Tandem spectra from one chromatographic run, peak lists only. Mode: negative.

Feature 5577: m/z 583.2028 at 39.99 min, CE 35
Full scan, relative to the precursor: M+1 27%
MZ | I
407.2616 | 60
408.2516 | 67
414.3385 | 39
422.2234 | 33
447.4816 | 42
488.3880 | 33
497.3269 | 34
498.4937 | 23
523.6265 | 24
538.4185 | 26
539.5547 | 23
565.6668 | 100
566.4175 | 39
569.3488 | 52

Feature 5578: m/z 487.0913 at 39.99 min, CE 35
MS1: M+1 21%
MZ | I
211.0501 | 3
227.0775 | 46
323.2204 | 5
324.2434 | 7
407.1999 | 100
440.3205 | 5
443.2271 | 2

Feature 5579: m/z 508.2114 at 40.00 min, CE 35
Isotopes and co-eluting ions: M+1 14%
MZ | I
174.7827 | 2
327.1965 | 3
332.6692 | 3
333.3617 | 2
345.2657 | 5
346.2339 | 8
447.4284 | 5
448.4536 | 4
461.4530 | 16
462.3114 | 100
472.4484 | 3
489.2951 | 19
490.3498 | 34

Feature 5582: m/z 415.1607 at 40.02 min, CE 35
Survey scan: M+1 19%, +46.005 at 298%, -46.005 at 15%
MZ | I
125.0108 | 3
149.0829 | 2
159.0079 | 3
161.0172 | 23
233.0569 | 3
270.9438 | 2
283.1607 | 100
293.2338 | 6

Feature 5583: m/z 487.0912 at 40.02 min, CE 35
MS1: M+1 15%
MZ | I
227.0942 | 55
309.1154 | 3
323.1829 | 5
324.1967 | 8
407.2921 | 100
440.4261 | 4

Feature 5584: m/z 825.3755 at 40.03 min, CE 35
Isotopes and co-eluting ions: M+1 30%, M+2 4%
MZ | I
341.0795 | 15
361.2789 | 4
439.3835 | 4
503.1387 | 3
621.6228 | 3
649.4512 | 11
705.4385 | 3
707.4667 | 3
735.2917 | 5
745.6078 | 5
780.7212 | 36
781.4234 | 100
806.5906 | 4
807.2282 | 12

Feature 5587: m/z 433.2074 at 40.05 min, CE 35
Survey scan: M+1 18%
MZ | I
387.2577 | 100

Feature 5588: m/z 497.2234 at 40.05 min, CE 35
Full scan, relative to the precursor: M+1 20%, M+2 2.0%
MZ | I
157.0815 | 22
158.8414 | 9
160.9798 | 18
166.2133 | 8
174.9865 | 40
321.2436 | 100
379.2949 | 18
393.1298 | 10
417.4526 | 13
437.3817 | 62
450.4028 | 8
451.3019 | 63
461.3208 | 21
479.2341 | 73

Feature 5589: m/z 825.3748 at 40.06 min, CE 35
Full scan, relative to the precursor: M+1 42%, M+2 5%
MZ | I
321.3019 | 4
341.1196 | 27
361.2744 | 4
502.9443 | 8
649.4666 | 18
651.6976 | 5
739.2973 | 4
745.5056 | 13
780.3286 | 13
781.4564 | 100
793.6097 | 5
795.3972 | 6
806.4651 | 4
807.4208 | 15

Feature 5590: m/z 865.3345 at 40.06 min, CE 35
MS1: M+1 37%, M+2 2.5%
MZ | I
361.2202 | 100
463.3478 | 24
486.2342 | 28
498.3876 | 36
556.1621 | 29
698.4687 | 26
776.3483 | 25
778.8383 | 35
805.1113 | 26
819.3515 | 31
820.3947 | 61
821.4090 | 88
846.9465 | 47
847.5742 | 28

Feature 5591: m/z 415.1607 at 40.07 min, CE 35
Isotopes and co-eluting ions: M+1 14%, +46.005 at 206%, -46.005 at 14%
MZ | I
161.0452 | 20
233.1523 | 3
271.1353 | 3
283.1271 | 100
293.1156 | 5
313.1159 | 3
397.1878 | 2

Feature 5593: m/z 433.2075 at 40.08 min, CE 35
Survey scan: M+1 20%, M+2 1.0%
MZ | I
387.2467 | 100

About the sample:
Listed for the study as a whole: Petroselinum crispum, blank sample
Mass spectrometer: LTQ-FT (Thermo Fisher Scientific)
Sample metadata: cultivar: Paramount; tissue: shoot; treatment: cultivation shelf grown; organism: Petroselinum crispum
Study: LC-MS analysis of parsley
